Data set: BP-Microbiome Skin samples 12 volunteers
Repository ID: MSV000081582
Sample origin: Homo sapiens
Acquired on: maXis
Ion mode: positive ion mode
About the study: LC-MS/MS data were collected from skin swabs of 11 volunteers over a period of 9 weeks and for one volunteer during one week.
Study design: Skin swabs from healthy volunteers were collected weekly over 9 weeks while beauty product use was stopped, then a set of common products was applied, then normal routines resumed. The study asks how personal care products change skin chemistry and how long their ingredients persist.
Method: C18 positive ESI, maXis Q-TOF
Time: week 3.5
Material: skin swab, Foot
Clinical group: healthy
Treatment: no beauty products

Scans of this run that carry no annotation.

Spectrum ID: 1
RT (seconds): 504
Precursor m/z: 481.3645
[80.9574,0.40]
[99.1149,0.41]
[217.0967,0.35]
[220.9363,0.50]
[239.1536,0.44]
[249.0479,0.45]
[257.9288,0.63]
[301.1548,0.42]
[307.2153,0.44]
[324.9307,0.41]
[427.3388,0.36]
[465.3646,0.48]
[479.3552,0.42]
[481.3643,1.00]
//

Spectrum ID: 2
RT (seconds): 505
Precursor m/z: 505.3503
[135.0167,0.25]
[143.1060,0.27]
[157.1194,0.26]
[173.1159,0.27]
[197.1496,0.26]
[199.1251,0.27]
[226.8849,0.27]
[243.1655,0.25]
[343.9639,0.25]
[476.9756,0.30]
[489.4294,0.26]
[489.8016,0.25]
[503.3853,0.39]
[505.3430,1.00]
//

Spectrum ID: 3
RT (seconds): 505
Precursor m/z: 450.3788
[99.0455,0.52]
[107.0713,0.41]
[123.0361,0.52]
[133.0855,0.40]
[195.1203,0.75]
[243.9322,0.41]
[405.2589,0.39]
[405.3616,1.00]
[406.3582,0.53]
[408.3423,0.58]
[414.3416,0.48]
[420.7760,0.52]
[428.7942,0.59]
[450.3766,0.70]
//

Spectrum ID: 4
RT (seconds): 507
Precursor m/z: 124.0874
[116.1004,0.14]
[124.0858,1.00]
//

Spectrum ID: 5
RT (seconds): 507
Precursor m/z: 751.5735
[115.1107,0.45]
[125.0888,0.49]
[156.8879,0.46]
[185.1325,0.51]
[186.1265,0.47]
[199.0945,0.42]
[204.1528,0.49]
[269.7133,0.39]
[371.2441,0.45]
[397.2991,0.49]
[743.0470,0.47]
[748.4485,0.53]
[748.9979,0.43]
[751.5704,1.00]
//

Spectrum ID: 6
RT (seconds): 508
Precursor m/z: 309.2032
[107.0682,0.21]
[109.1040,0.20]
[111.0437,0.21]
[153.1235,0.19]
[162.9082,0.17]
[168.8738,0.21]
[171.9673,0.17]
[187.0988,0.16]
[221.1548,0.23]
[225.0863,0.21]
[239.1469,0.22]
[246.8474,0.19]
[276.8778,0.18]
[309.2011,1.00]
//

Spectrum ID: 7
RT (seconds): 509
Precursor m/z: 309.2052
[188.1826,0.55]
[203.1288,0.61]
[203.8860,0.71]
[218.8725,0.76]
[276.8811,0.47]
[292.1365,0.73]
[293.1635,0.27]
[293.1908,0.32]
[293.2173,0.83]
[293.7118,0.27]
[306.0005,0.56]
[307.1526,1.00]
//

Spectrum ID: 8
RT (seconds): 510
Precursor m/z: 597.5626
[154.0844,0.32]
[184.8811,0.30]
[190.1292,0.29]
[191.1173,0.26]
[207.0947,0.26]
[231.1421,0.38]
[261.1346,0.31]
[291.1317,0.29]
[309.2011,0.26]
[319.3043,0.27]
[347.2646,0.26]
[361.2502,0.27]
[561.3270,0.26]
[597.5660,1.00]
//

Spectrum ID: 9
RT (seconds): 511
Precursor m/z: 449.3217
[90.9784,0.64]
[104.0128,0.43]
[112.1250,0.48]
[133.9884,0.52]
[181.0223,0.41]
[196.1293,0.60]
[200.0998,0.40]
[350.8557,0.42]
[367.3547,0.56]
[376.7605,0.49]
[426.0119,0.65]
[433.3840,1.00]
[446.3123,0.48]
[447.3292,0.81]
//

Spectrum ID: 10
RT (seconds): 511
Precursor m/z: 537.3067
[83.0600,0.86]
[90.9727,0.69]
[133.0948,0.64]
[177.1172,0.73]
[230.1334,0.74]
[282.3156,0.67]
[335.7112,0.74]
[346.1870,0.65]
[406.2240,0.77]
[491.1417,0.73]
[521.4658,1.00]
[525.0081,0.68]
[527.9822,0.69]
[528.9875,0.69]
//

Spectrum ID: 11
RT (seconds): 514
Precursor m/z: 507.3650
[135.1141,0.25]
[143.1111,0.24]
[197.2226,0.19]
[245.0736,0.18]
[288.9212,0.18]
[351.8029,0.21]
[356.9034,0.22]
[367.2298,0.20]
[381.7982,0.21]
[441.3380,0.20]
[469.3833,0.17]
[489.8001,0.17]
[493.4364,0.21]
[507.3634,1.00]
//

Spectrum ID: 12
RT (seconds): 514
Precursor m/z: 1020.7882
[97.0967,0.77]
[115.1151,0.73]
[133.0997,0.76]
[227.1970,0.93]
[289.2355,0.71]
[311.3070,0.93]
[376.2291,0.79]
[562.4443,0.81]
[619.4420,0.69]
[724.4382,0.71]
[775.0145,0.77]
[970.2535,1.00]
[970.6994,0.76]
[970.8295,0.77]
//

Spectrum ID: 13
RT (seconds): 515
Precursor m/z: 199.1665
[164.9164,1.00]
[177.9572,0.62]
[180.1171,0.86]
//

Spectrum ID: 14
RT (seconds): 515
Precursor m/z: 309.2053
[82.9515,0.30]
[125.0978,0.42]
[127.0935,0.43]
[139.9914,0.40]
[158.9690,0.33]
[177.0460,0.39]
[203.1062,0.31]
[219.8766,0.38]
[251.9679,0.38]
[265.1494,0.30]
[293.1704,0.34]
[294.1788,0.46]
[307.2492,0.34]
[309.2078,1.00]
//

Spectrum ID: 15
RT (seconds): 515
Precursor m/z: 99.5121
[86.3442,0.35]
[98.0077,1.00]
//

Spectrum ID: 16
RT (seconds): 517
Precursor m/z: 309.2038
[90.9744,0.33]
[101.0592,0.26]
[168.0424,0.18]
[173.1653,0.21]
[200.8621,0.17]
[205.9655,0.19]
[219.8610,0.13]
[240.9012,0.23]
[258.8673,0.19]
[287.8463,0.17]
[290.8932,0.11]
[309.2042,1.00]
//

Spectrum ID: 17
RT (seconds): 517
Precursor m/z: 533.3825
[184.9020,0.48]
[195.0918,0.35]
[224.1499,0.43]
[226.9507,0.39]
[233.0341,0.41]
[283.0201,0.32]
[317.9370,0.35]
[339.2931,0.32]
[395.7974,0.35]
[418.8038,0.39]
[431.8407,0.40]
[464.9727,0.43]
[531.3463,0.33]
[533.3771,1.00]
//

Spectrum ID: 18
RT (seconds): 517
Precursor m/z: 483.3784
[142.0707,0.86]
[184.8939,0.56]
[218.0636,0.58]
[269.8008,0.68]
[280.0881,0.61]
[319.8077,0.60]
[342.8948,0.69]
[371.2046,0.59]
[442.2887,0.57]
[463.3538,0.81]
[475.7337,0.66]
[476.8573,0.77]
[481.4002,0.72]
[483.3721,1.00]
//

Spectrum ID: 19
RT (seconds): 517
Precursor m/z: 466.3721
[90.9749,0.76]
[127.1445,0.67]
[184.8804,0.72]
[195.1196,1.00]
[196.8645,0.72]
[240.0014,0.65]
[240.1339,0.75]
[264.8766,0.60]
[394.8251,0.79]
[401.8716,0.62]
[438.1178,0.61]
[447.2567,0.66]
[458.7737,0.62]
[464.3646,0.89]
//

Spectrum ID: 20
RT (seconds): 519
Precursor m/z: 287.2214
[97.0981,0.62]
[111.1123,0.60]
[188.1162,1.00]
[202.8955,0.44]
[206.8935,0.44]
[220.9290,0.76]
[242.9327,0.79]
[263.8904,0.62]
[285.3085,0.60]
//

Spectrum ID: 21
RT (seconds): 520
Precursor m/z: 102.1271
[101.0916,0.26]
[102.1261,1.00]
//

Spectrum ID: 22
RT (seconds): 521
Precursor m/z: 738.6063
[145.1220,1.00]
[193.1203,0.20]
[215.1414,0.24]
[233.1773,0.20]
[289.2419,0.42]
[291.7150,0.20]
[361.2944,0.19]
[401.8367,0.18]
[413.2604,0.28]
[487.2945,0.19]
[555.7825,0.19]
[694.0497,0.18]
[734.2182,0.20]
[736.6334,0.32]
//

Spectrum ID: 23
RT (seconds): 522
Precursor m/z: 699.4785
[117.0947,0.25]
[177.1278,0.23]
[183.1388,0.28]
[197.1692,0.21]
[309.2083,0.27]
[310.1401,0.23]
[389.3271,0.25]
[412.8661,0.26]
[413.2723,1.00]
[414.2682,0.26]
[415.3256,0.27]
[559.2701,0.29]
[572.1876,0.22]
[697.3741,0.26]
//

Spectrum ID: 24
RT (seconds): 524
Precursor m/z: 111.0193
[88.0182,0.48]
[97.0102,1.00]
[97.9504,0.53]
[109.0165,0.70]
//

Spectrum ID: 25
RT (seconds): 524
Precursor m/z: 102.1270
[88.0350,0.16]
[99.2710,0.05]
[99.5327,0.59]
[102.1280,1.00]
//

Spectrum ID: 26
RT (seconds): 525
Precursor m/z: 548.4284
[101.0998,0.36]
[115.1109,1.00]
[117.0969,0.42]
[160.1439,0.37]
[173.1571,0.67]
[175.1352,0.84]
[203.1601,0.43]
[214.1603,0.41]
[233.1768,0.41]
[247.9382,0.39]
[272.7022,0.78]
[301.2234,0.37]
[327.7686,0.36]
[541.4215,0.40]
//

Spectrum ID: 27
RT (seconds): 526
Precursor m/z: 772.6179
[107.0763,0.36]
[172.1104,0.37]
[180.1220,0.39]
[195.1394,0.37]
[227.2085,0.36]
[227.9582,0.37]
[255.2357,1.00]
[270.7099,0.47]
[301.2165,0.37]
[499.3391,0.51]
[659.4601,0.44]
[753.4703,0.37]
[768.8652,0.41]
[770.6964,0.36]
//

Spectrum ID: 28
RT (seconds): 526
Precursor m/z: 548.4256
[76.0819,0.34]
[115.1115,1.00]
[173.1529,0.55]
[185.1348,0.34]
[196.1490,0.37]
[214.1632,0.39]
[231.1973,0.75]
[272.1942,0.32]
[301.7174,0.31]
[504.7026,0.31]
[536.9990,0.47]
[540.4371,0.31]
[542.8679,0.30]
[545.3839,0.36]
//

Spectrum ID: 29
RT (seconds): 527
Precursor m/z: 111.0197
[87.0012,1.00]
[98.9586,0.51]
[100.0158,0.42]
[109.0147,0.35]
//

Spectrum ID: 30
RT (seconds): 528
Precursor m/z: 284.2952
[80.9504,0.11]
[149.0577,0.10]
[173.1374,0.09]
[175.1179,0.10]
[223.8535,0.08]
[228.9023,0.07]
[230.9158,0.12]
[232.1379,0.10]
[246.9165,0.09]
[259.1182,0.07]
[259.9060,0.09]
[265.3084,0.08]
[279.9095,0.09]
[284.2981,1.00]
//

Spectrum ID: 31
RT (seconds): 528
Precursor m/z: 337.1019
[97.1065,0.39]
[132.9874,0.70]
[140.0739,0.30]
[158.9642,0.47]
[184.8867,0.49]
[230.8705,0.35]
[235.1705,0.52]
[248.8664,0.35]
[262.3313,0.35]
[313.9915,0.06]
[318.8715,0.48]
[337.0991,1.00]
//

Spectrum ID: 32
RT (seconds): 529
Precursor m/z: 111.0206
[96.8618,1.00]
[98.0019,0.24]
[109.0211,0.73]
[111.0223,0.71]
//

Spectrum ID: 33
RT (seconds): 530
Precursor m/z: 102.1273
[86.7494,0.40]
[90.5261,0.40]
[102.1295,1.00]
//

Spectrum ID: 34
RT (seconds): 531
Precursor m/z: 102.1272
[78.1031,0.27]
[89.0266,0.31]
[102.1285,1.00]
//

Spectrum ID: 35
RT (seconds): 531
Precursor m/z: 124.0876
[123.0870,1.00]
[123.9629,0.30]
[124.0854,0.62]
[124.1125,0.12]
//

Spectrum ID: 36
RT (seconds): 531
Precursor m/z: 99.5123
[97.0096,1.00]
[99.5126,0.88]
//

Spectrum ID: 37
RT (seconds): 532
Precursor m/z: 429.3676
[95.0888,0.13]
[107.0511,0.13]
[150.1434,0.16]
[164.9102,0.14]
[187.1411,0.15]
[226.9457,0.17]
[247.2395,0.14]
[257.2189,0.13]
[288.1492,0.16]
[369.3185,0.14]
[406.9396,0.15]
[411.3555,0.23]
[427.3321,0.21]
[429.3717,1.00]
//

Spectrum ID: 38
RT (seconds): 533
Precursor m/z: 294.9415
[158.9479,0.52]
[162.0988,0.38]
[179.1061,0.39]
[184.2075,0.33]
[195.1080,0.42]
[203.1020,0.47]
[217.1628,0.39]
[221.1195,0.54]
[226.9549,1.00]
[243.1152,0.45]
[252.1998,0.45]
[265.1283,0.37]
[270.1856,0.37]
[271.1897,0.38]
//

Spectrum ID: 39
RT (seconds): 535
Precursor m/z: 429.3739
[97.1007,0.12]
[129.0803,0.15]
[159.1097,0.13]
[189.1167,0.13]
[233.2357,0.12]
[309.0794,0.13]
[369.8635,0.17]
[371.1760,0.13]
[382.7625,0.13]
[411.3570,0.12]
[412.3775,0.13]
[427.3062,0.15]
[427.3659,0.13]
[429.3784,1.00]
//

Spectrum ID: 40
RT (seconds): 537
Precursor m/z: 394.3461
[151.1005,0.37]
[158.9647,0.40]
[177.0589,0.40]
[179.0910,0.50]
[194.0883,0.46]
[214.9635,0.51]
[226.9508,0.54]
[251.1665,0.40]
[262.1953,0.38]
[267.0882,0.42]
[322.2544,0.45]
[377.2121,0.40]
[377.3202,0.41]
[394.3519,1.00]
//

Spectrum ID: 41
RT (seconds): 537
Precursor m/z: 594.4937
[98.9228,0.44]
[140.0664,0.32]
[171.1375,0.60]
[172.1417,0.34]
[184.8885,0.56]
[227.1946,0.30]
[252.8784,0.35]
[296.9500,0.36]
[528.7681,0.33]
[547.6064,0.37]
[553.7689,0.32]
[577.4645,0.32]
[592.4919,1.00]
[594.4966,0.55]
//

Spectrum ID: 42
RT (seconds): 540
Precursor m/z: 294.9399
[90.9782,0.62]
[105.0696,0.48]
[107.9624,0.40]
[137.1360,0.36]
[147.0059,0.36]
[164.9132,0.45]
[189.0966,0.41]
[221.1097,0.54]
[226.9507,1.00]
[228.8831,0.33]
[228.9583,0.38]
[235.2029,0.38]
[255.1514,0.50]
[293.2816,0.58]
//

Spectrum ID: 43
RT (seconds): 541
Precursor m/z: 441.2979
[123.1152,0.24]
[167.1365,0.13]
[206.8823,0.27]
[220.8702,0.10]
[229.8676,0.13]
[233.1949,0.19]
[262.9034,0.13]
[284.8155,0.12]
[286.8387,0.12]
[315.1521,0.14]
[423.0413,0.13]
[423.3439,0.10]
[425.3054,0.15]
[441.3019,1.00]
//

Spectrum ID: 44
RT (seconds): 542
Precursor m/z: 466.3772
[79.0580,0.80]
[113.1332,0.58]
[149.0568,0.48]
[172.1439,0.56]
[174.9986,0.53]
[221.1362,0.48]
[233.1737,0.50]
[252.8811,0.44]
[283.2625,0.93]
[284.2689,0.69]
[284.8255,0.57]
[285.7758,0.47]
[433.3043,0.49]
[466.3727,1.00]
//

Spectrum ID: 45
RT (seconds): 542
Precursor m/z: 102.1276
[78.3158,0.11]
[87.1643,0.16]
[102.1271,1.00]
//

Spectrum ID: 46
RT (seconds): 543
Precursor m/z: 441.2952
[107.9647,0.26]
[141.0917,0.33]
[192.9931,0.40]
[273.1160,0.26]
[275.8199,0.45]
[284.9201,0.33]
[300.7853,0.34]
[359.1896,0.33]
[367.3127,0.35]
[387.1334,0.24]
[403.3282,0.32]
[425.3813,0.38]
[439.3553,0.25]
[441.2887,1.00]
//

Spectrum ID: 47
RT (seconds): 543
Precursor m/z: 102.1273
[88.0239,0.14]
[102.1255,1.00]
//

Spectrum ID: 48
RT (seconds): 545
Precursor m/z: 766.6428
[115.1061,0.45]
[148.9914,0.45]
[208.9174,0.61]
[255.2352,1.00]
[279.2370,0.48]
[313.2049,0.73]
[425.2973,0.53]
[447.2694,0.45]
[452.0116,0.61]
[535.8531,0.51]
[570.3617,0.50]
[612.4236,0.45]
[618.9346,0.43]
[766.6410,0.52]
//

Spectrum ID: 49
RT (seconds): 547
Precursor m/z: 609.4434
[81.0334,0.29]
[115.1098,1.00]
[125.9436,0.27]
[173.1517,0.83]
[175.1334,0.40]
[185.1346,0.30]
[231.1950,0.49]
[272.7072,0.28]
[301.2055,0.38]
[327.7628,0.26]
[409.9176,0.24]
[543.3894,0.26]
[597.9482,0.38]
[606.9717,0.37]
//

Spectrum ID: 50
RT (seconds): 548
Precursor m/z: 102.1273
[79.0123,0.16]
[83.0891,0.18]
[102.1276,1.00]
//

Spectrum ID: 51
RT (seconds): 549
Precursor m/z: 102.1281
[102.0417,0.05]
[102.0708,0.34]
[102.1274,1.00]
[102.3150,0.15]
//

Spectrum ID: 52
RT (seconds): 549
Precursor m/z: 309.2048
[82.9479,0.27]
[90.9751,0.35]
[174.9285,0.30]
[178.0130,0.36]
[184.8901,0.35]
[192.0751,0.37]
[217.1790,0.23]
[236.1378,0.30]
[238.8829,0.25]
[274.2645,0.24]
[302.0735,0.37]
[307.1704,0.28]
[307.2052,0.40]
[309.2015,1.00]
//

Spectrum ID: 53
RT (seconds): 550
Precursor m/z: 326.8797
[90.9751,1.00]
[98.9725,0.29]
[123.1180,0.36]
[158.9661,0.70]
[162.9033,0.41]
[186.8815,0.40]
[190.9005,0.31]
[235.8843,0.41]
[243.8925,0.43]
[261.8943,0.29]
[273.1857,0.28]
[288.8571,0.36]
[324.8057,0.35]
[325.2181,0.48]
//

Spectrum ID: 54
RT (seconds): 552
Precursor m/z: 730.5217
[161.1216,0.81]
[172.1001,0.77]
[219.1694,0.76]
[282.8303,0.75]
[308.9562,0.84]
[369.7477,0.78]
[435.8168,0.82]
[445.8633,0.75]
[456.0411,0.85]
[460.3005,1.00]
[573.4533,0.76]
[599.4334,0.81]
[685.4124,0.87]
[725.0576,0.81]
//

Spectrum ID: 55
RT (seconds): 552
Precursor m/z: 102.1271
[87.6550,0.09]
[102.1276,1.00]
//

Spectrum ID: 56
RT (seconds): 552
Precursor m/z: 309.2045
[90.9785,0.38]
[101.1098,0.26]
[123.0361,0.52]
[184.8849,0.29]
[190.9083,0.47]
[220.8738,0.11]
[220.8944,0.11]
[235.1638,0.40]
[236.8710,0.07]
[259.7259,0.57]
[282.1988,0.10]
[290.8329,0.28]
[309.2077,1.00]
//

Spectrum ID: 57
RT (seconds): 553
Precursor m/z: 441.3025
[90.9804,1.00]
[98.9189,0.66]
[132.9825,0.73]
[175.1385,0.65]
[190.9001,0.83]
[216.9267,0.75]
[226.9509,0.97]
[274.1125,0.75]
[283.8442,0.76]
[287.9280,0.75]
[352.1193,0.79]
[383.2866,0.65]
[384.8489,0.65]
[406.2402,0.73]
//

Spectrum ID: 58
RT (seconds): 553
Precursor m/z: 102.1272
[92.9938,0.06]
[93.0590,0.05]
[102.1279,1.00]
//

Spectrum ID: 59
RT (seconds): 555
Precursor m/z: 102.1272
[84.3039,0.17]
[85.8607,0.15]
[102.1281,1.00]
//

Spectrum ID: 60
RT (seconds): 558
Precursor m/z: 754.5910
[133.0855,0.58]
[137.1338,0.54]
[171.1415,0.61]
[221.1513,0.96]
[270.2585,0.74]
[284.2693,1.00]
[285.8032,0.49]
[354.8173,0.52]
[369.8276,0.51]
[381.2457,0.58]
[448.7511,0.47]
[752.7824,0.50]
[753.0905,0.57]
[754.5981,0.71]
//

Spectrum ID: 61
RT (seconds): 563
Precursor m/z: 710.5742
[103.0738,0.39]
[171.1368,1.00]
[172.1440,0.41]
[203.0569,0.41]
[240.1673,0.44]
[252.8855,0.39]
[270.9738,0.44]
[278.8911,0.39]
[351.7224,0.44]
[370.2546,0.47]
[402.8159,0.42]
[447.2980,0.38]
[707.5662,0.52]
[710.5732,0.86]
//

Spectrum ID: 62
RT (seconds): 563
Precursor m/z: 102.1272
[99.5304,0.23]
[102.1270,1.00]
//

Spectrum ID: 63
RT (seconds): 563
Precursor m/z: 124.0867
[91.0753,0.04]
[124.0860,1.00]
//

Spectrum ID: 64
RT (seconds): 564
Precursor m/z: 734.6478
[113.0604,0.35]
[173.1267,0.36]
[244.1686,0.32]
[277.1955,0.32]
[283.2629,0.85]
[298.2731,0.33]
[311.2936,0.49]
[337.1921,0.32]
[493.3521,0.33]
[512.7105,0.33]
[581.4602,0.32]
[689.4652,0.37]
[732.5436,0.34]
[734.6484,1.00]
//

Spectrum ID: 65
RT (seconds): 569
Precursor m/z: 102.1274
[87.1123,0.05]
[102.1283,1.00]
//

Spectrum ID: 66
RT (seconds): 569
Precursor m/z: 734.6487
[133.0845,0.24]
[175.1411,0.23]
[269.2467,0.26]
[270.2435,0.27]
[283.2628,1.00]
[284.2655,0.56]
[311.2958,0.51]
[436.8172,0.24]
[509.8508,0.21]
[561.3450,0.35]
[614.3695,0.22]
[614.9215,0.21]
[695.1968,0.26]
[734.6505,0.82]
//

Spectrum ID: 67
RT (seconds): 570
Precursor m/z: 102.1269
[81.4176,0.17]
[86.9991,0.15]
[96.0200,0.11]
[102.1273,1.00]
//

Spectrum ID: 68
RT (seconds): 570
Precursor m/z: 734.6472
[83.0853,0.29]
[117.0897,0.22]
[137.1012,0.22]
[140.0687,0.23]
[177.1303,0.22]
[269.2441,0.25]
[283.2638,1.00]
[311.2922,0.25]
[312.2961,0.34]
[362.9328,0.24]
[435.9616,0.25]
[443.7706,0.24]
[509.9942,0.29]
[734.6497,0.46]
//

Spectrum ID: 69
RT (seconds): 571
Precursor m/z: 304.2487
[82.9440,0.35]
[89.0414,0.39]
[90.9746,0.33]
[111.1150,1.00]
[113.0645,0.54]
[114.0593,0.31]
[158.9686,0.39]
[162.9129,0.42]
[199.1680,0.72]
[200.1699,0.41]
[210.8878,0.36]
[235.8897,0.31]
[244.8566,0.32]
[261.8927,0.32]
//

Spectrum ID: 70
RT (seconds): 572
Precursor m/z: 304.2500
[82.9423,0.39]
[111.1156,1.00]
[112.1178,0.54]
[113.0700,0.51]
[136.9827,0.41]
[199.1689,0.65]
[200.1813,0.53]
[215.0014,0.41]
[217.1082,0.30]
[220.8648,0.33]
[242.8747,0.40]
[261.8961,0.39]
[262.9008,0.35]
[287.2099,0.44]
//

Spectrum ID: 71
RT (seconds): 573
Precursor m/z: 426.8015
[90.9751,1.00]
[107.9668,0.50]
[184.8911,0.41]
[206.9000,0.40]
[211.1132,0.37]
[216.9296,0.41]
[256.1850,0.34]
[288.9346,0.52]
[312.8257,0.49]
[342.7668,0.34]
[346.7828,0.37]
[349.0112,0.41]
[363.2854,0.35]
[408.3463,0.33]
//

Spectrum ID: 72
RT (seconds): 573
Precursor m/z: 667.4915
[84.0834,0.29]
[115.1109,0.86]
[117.0935,0.26]
[173.1521,1.00]
[243.1839,0.25]
[328.2649,0.27]
[330.2272,0.27]
[373.2581,0.35]
[387.2770,0.26]
[662.2161,0.26]
[664.5345,0.53]
[664.5619,0.32]
[664.7098,0.33]
[665.5768,0.42]
//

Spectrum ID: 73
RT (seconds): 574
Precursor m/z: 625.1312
[99.0793,0.47]
[115.1114,0.51]
[117.0911,0.80]
[184.8866,0.55]
[185.1435,1.00]
[214.1567,0.74]
[215.1593,0.52]
[266.8387,0.53]
[301.2310,0.62]
[330.2163,0.47]
[383.0227,0.48]
[497.7113,0.49]
[581.5708,0.47]
[588.5333,0.56]
//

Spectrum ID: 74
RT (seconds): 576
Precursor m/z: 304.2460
[111.1148,1.00]
[126.9590,0.31]
[168.0352,0.19]
[177.0116,0.21]
[199.1681,0.73]
[200.8571,0.27]
[215.8974,0.23]
[235.9023,0.28]
[236.9049,0.23]
[244.8456,0.16]
[261.9060,0.24]
[263.9174,0.23]
[280.9047,0.22]
[302.1595,0.35]
//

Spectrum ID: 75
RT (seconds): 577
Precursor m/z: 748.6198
[109.0894,1.00]
[115.1103,0.76]
[122.9987,0.82]
[159.1093,0.74]
[205.1396,0.72]
[223.1666,0.72]
[281.2484,0.67]
[283.2705,0.92]
[305.2219,0.82]
[324.2887,0.63]
[339.3052,0.73]
[498.8290,0.72]
[516.3538,0.72]
[746.5571,0.73]
//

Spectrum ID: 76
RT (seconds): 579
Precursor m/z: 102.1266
[94.8761,0.07]
[102.1269,1.00]
//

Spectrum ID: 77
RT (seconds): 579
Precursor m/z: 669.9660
[115.0807,0.55]
[214.1592,0.91]
[272.1995,0.60]
[273.0010,0.53]
[284.8173,0.55]
[302.2386,0.63]
[310.8808,0.55]
[332.3069,0.54]
[436.8256,0.55]
[658.4548,0.55]
[667.4772,0.68]
[667.9818,0.65]
[668.3727,0.54]
[669.9629,1.00]
//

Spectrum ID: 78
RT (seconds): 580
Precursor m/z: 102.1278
[101.0760,0.10]
[102.0731,0.13]
[102.1274,1.00]
//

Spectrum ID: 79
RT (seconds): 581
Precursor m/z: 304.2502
[107.9670,0.21]
[111.0730,0.21]
[111.1159,1.00]
[113.0597,0.18]
[180.9237,0.27]
[184.8899,0.18]
[199.1707,0.68]
[200.1704,0.18]
[216.1518,0.13]
[216.9007,0.19]
[261.9030,0.27]
[262.8529,0.15]
[267.9113,0.29]
[285.8174,0.19]
//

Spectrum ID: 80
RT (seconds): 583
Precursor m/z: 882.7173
[123.0032,0.72]
[145.1241,1.00]
[228.9621,0.61]
[229.1607,0.66]
[385.9185,0.62]
[435.2779,0.60]
[447.2859,0.62]
[577.4783,0.69]
[736.7906,0.54]
[793.5466,0.62]
[793.5858,0.56]
[859.6028,0.57]
[879.0798,0.71]
[880.8076,0.58]
//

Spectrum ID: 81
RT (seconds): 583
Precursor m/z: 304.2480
[80.9467,0.32]
[90.9759,0.36]
[107.9690,0.24]
[111.1136,1.00]
[113.0533,0.26]
[151.0103,0.26]
[161.0839,0.22]
[193.0597,0.33]
[199.1641,0.56]
[230.9034,0.23]
[238.8703,0.23]
[269.8606,0.39]
[285.8273,0.22]
[287.2292,0.38]
//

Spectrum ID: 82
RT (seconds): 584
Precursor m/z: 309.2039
[90.9787,0.18]
[101.0601,0.20]
[140.9104,0.23]
[158.9592,0.16]
[176.0689,0.19]
[177.0621,0.19]
[192.9938,0.17]
[213.8958,0.19]
[217.1352,0.18]
[221.1462,0.19]
[240.8627,0.17]
[240.8997,0.16]
[243.9468,0.18]
[309.2057,1.00]
//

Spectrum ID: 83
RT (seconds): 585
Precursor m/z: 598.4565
[175.9581,0.42]
[184.8922,0.43]
[196.9214,0.47]
[221.1669,0.59]
[226.9589,0.52]
[278.8931,0.48]
[286.8941,0.42]
[291.0337,0.43]
[295.2850,0.49]
[311.2113,1.00]
[430.7737,0.45]
[432.8639,0.42]
[465.7428,0.51]
[595.3195,0.56]
//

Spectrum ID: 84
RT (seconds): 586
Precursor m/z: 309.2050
[80.9450,0.33]
[90.9759,0.28]
[101.0631,0.24]
[107.9671,0.21]
[133.0906,0.22]
[135.1488,0.20]
[140.8962,0.20]
[149.9327,0.20]
[158.9592,0.27]
[165.9162,0.22]
[175.1389,0.33]
[206.0721,0.31]
[208.1233,0.32]
[309.2086,1.00]
//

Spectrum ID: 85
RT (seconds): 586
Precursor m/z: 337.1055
[90.9749,0.26]
[95.0857,0.60]
[134.9986,0.41]
[151.0985,0.26]
[184.8903,0.48]
[218.9198,0.19]
[268.8723,0.18]
[268.9636,0.37]
[270.8644,0.46]
[335.3006,0.38]
[337.1060,1.00]
//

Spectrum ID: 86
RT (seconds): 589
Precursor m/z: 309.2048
[82.9440,0.23]
[92.9783,0.20]
[106.9487,0.23]
[158.9686,0.28]
[177.0958,0.23]
[184.8887,0.16]
[221.1187,0.27]
[240.9080,0.19]
[241.9706,0.27]
[242.8451,0.22]
[257.8420,0.23]
[289.1501,0.17]
[291.1750,0.18]
[309.2065,1.00]
//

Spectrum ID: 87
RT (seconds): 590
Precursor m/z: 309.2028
[80.9481,0.19]
[82.9438,0.14]
[106.9547,0.20]
[184.8907,0.15]
[207.0195,0.14]
[221.1568,0.21]
[231.9791,0.15]
[250.1336,0.18]
[267.9687,0.18]
[293.1828,0.18]
[293.2134,0.16]
[301.8474,0.14]
[306.9110,0.19]
[309.2046,1.00]
//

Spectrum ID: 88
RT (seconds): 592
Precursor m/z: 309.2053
[90.9768,0.24]
[106.9489,0.16]
[111.1190,0.22]
[169.0391,0.21]
[174.9401,0.21]
[176.9031,0.16]
[184.8924,0.17]
[222.1017,0.19]
[242.8501,0.19]
[249.1325,0.17]
[254.8569,0.21]
[262.9429,0.17]
[307.1908,0.21]
[309.2055,1.00]
//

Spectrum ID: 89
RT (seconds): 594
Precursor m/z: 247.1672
[80.9463,0.58]
[124.0884,1.00]
[149.0891,0.25]
[184.8919,0.25]
[189.1137,0.27]
[205.1455,0.27]
[206.1375,0.23]
[247.1711,0.74]
//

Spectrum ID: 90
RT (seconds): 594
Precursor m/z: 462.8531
[127.1518,0.43]
[158.9622,0.46]
[183.2175,0.40]
[200.9446,0.36]
[212.8878,0.39]
[226.9537,1.00]
[227.9586,0.34]
[256.8955,0.35]
[264.8485,0.29]
[393.0393,0.31]
[418.7444,0.33]
[448.4027,0.38]
[452.7702,0.30]
[461.2911,0.55]
//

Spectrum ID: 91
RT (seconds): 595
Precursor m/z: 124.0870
[123.0920,0.19]
[123.9669,0.06]
[124.0389,0.09]
[124.0856,1.00]
[124.1087,0.10]
//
